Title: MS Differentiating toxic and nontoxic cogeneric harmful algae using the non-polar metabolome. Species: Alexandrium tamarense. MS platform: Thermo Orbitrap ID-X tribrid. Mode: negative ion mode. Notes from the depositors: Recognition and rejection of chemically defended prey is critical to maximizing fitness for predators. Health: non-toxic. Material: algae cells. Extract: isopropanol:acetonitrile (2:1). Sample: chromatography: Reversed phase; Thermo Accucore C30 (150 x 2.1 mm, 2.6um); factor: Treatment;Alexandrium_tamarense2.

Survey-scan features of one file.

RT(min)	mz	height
7.27	780.672	1.3e5
7.28	1082.838	3.6e5
7.29	978.777	1.2e5
7.29	1162.826	1.1e5
7.30	1113.783	1.8e5
7.33	776.434	1.4e5
7.33	807.630	1.1e5
7.36	1083.841	2.2e5
7.36	878.746	1.8e5
7.36	841.637	1.1e5
7.37	1096.853	2.0e5
7.39	1523.054	1.9e5
7.39	1011.773	1.7e5
7.39	593.082	1.2e5
7.39	859.667	1.1e5
7.40	248.961	3.5e5
7.41	873.683	1.7e5
7.42	1485.975	1.3e5
7.46	1108.854	2.2e5
7.46	231.932	1.4e5
7.48	1453.932	2.8e5
7.48	1588.085	1.6e5
7.49	1411.959	5.3e5
7.50	904.762	1.2e5
7.52	880.740	4.5e5
7.53	1488.054	2.0e5
7.54	950.433	2.0e5
7.56	1514.069	1.7e5
7.62	906.777	2.0e5
7.62	1477.145	1.5e5
7.64	1435.993	3.0e5
7.66	1540.085	1.2e5
7.67	1502.069	1.4e5
7.70	1616.116	2.1e5
7.70	1481.962	1.6e5
7.70	1590.101	1.1e5
7.71	1019.845	3.3e5
7.72	1439.991	3.6e5
7.74	995.735	1.9e5
7.79	1516.085	5.9e5
7.82	1542.101	1.6e5
7.91	1530.100	1.5e5
7.96	747.609	1.2e5
8.01	1363.993	1.5e5
8.04	1644.169	1.7e5
8.04	1544.116	1.3e5
8.21	384.935	1.5e5
8.24	844.595	1.4e5
8.26	405.071	1.1e5
8.27	257.052	2.3e5
8.27	226.995	1.1e5
8.28	949.751	1.6e5
8.28	479.091	1.4e5
8.29	345.104	3.4e5
8.36	1359.084	1.3e5
8.36	1333.067	1.2e5
8.38	1346.072	1.0e5
8.39	158.975	1.6e5
8.53	174.956	1.2e5
8.62	520.911	1.1e5
8.65	451.039	1.1e5
8.77	520.911	1.6e5
8.78	316.948	3.8e5
8.78	384.935	3.2e5
8.78	452.923	3.3e5
8.87	257.052	1.6e5
8.87	1337.869	1.2e5
8.89	180.973	3.4e5
8.90	1338.872	1.3e5
9.03	588.897	1.6e5
9.04	520.911	2.1e5
9.04	306.919	1.1e5
9.13	341.145	1.3e5
9.17	452.923	3.9e5
9.19	588.897	1.3e5
9.41	601.029	1.3e5
9.41	583.038	1.1e5
9.42	351.008	1.2e5
9.83	405.017	1.6e5
9.85	351.008	1.1e5
9.86	355.019	2.0e5
9.88	341.004	1.9e5
9.88	455.014	1.6e5
9.88	501.036	1.1e5
9.90	519.027	1.4e5
9.91	579.027	1.1e5
9.92	551.037	1.4e5
9.98	473.005	1.4e5
9.99	593.082	1.9e5
9.99	483.009	1.1e5
10.00	437.023	1.7e5
10.00	387.026	1.5e5
10.01	1765.952	1.4e5
10.01	401.005	1.2e5
10.02	440.998	1.3e5
10.02	465.018	1.1e5
10.07	537.018	1.4e5
10.08	469.030	1.6e5
10.08	283.001	1.1e5
10.09	323.013	1.5e5
10.09	276.992	1.3e5
10.09	633.036	1.1e5
10.10	226.995	1.1e5
10.12	505.011	1.7e5
10.14	487.020	1.5e5
10.15	332.998	1.2e5
10.17	467.014	1.2e5
10.17	242.987	1.2e5
10.20	308.998	1.6e5
10.24	587.013	1.1e5
10.26	350.988	1.1e5
10.28	565.047	1.1e5
10.30	629.024	1.0e5
10.31	268.986	1.1e5
10.32	391.001	1.7e5
10.32	423.007	1.7e5
10.32	204.989	1.3e5
10.32	433.012	1.3e5
10.34	358.994	1.4e5
10.44	192.989	1.4e5
10.47	419.032	1.5e5
10.57	250.995	1.3e5
10.57	401.005	1.1e5
10.70	619.020	1.1e5
10.76	218.989	1.1e5
10.83	444.891	1.1e5
11.05	300.992	1.1e5
11.20	510.882	3.2e5
11.27	646.856	3.7e5
11.35	772.802	1.2e5
11.36	306.919	1.6e5
11.38	578.868	3.2e5
11.38	442.894	2.6e5
11.39	580.865	1.2e5
11.41	648.853	1.1e5
11.43	840.790	1.0e5
11.49	636.827	1.2e5
11.50	645.056	1.1e5
11.54	374.906	1.9e5
11.54	784.828	1.1e5
11.62	704.815	1.4e5
11.63	512.879	1.1e5
11.68	714.844	3.1e5
11.69	782.831	2.9e5
11.69	850.819	2.2e5
11.70	918.806	1.5e5
11.71	719.858	1.2e5
11.71	986.794	1.2e5
11.71	569.022	1.1e5
11.72	1132.798	2.1e5
11.72	501.036	1.5e5
11.72	218.989	1.2e5
11.72	889.827	1.1e5
11.72	351.008	1.1e5
11.72	241.011	1.1e5
11.72	1336.760	1.0e5
11.73	928.835	5.5e5
11.73	996.823	3.9e5
11.73	299.099	3.0e5
11.73	180.973	3.0e5
11.73	373.010	2.4e5
11.73	690.879	2.3e5
11.73	758.866	2.2e5
11.73	345.104	1.9e5
11.73	259.002	1.6e5
11.73	387.026	1.5e5
11.73	323.013	1.4e5
11.73	180.989	1.1e5
11.73	419.032	1.1e5
11.74	844.595	1.6e5
11.74	1268.773	1.4e5
11.74	226.995	1.2e5
11.75	1064.810	2.7e5
11.75	894.842	2.0e5
11.75	291.008	1.7e5
11.75	962.829	1.7e5
11.75	1030.816	1.5e5
11.75	1098.804	1.2e5
11.75	337.029	1.2e5
11.75	273.017	1.1e5
11.76	826.854	2.2e5
11.76	1200.786	1.6e5
11.83	526.868	1.3e5
11.83	254.917	1.1e5
11.83	458.880	1.1e5
11.83	390.892	1.1e5
11.83	594.854	1.1e5
11.86	844.595	2.1e5
11.87	159.975	1.1e5
11.95	170.833	1.8e5
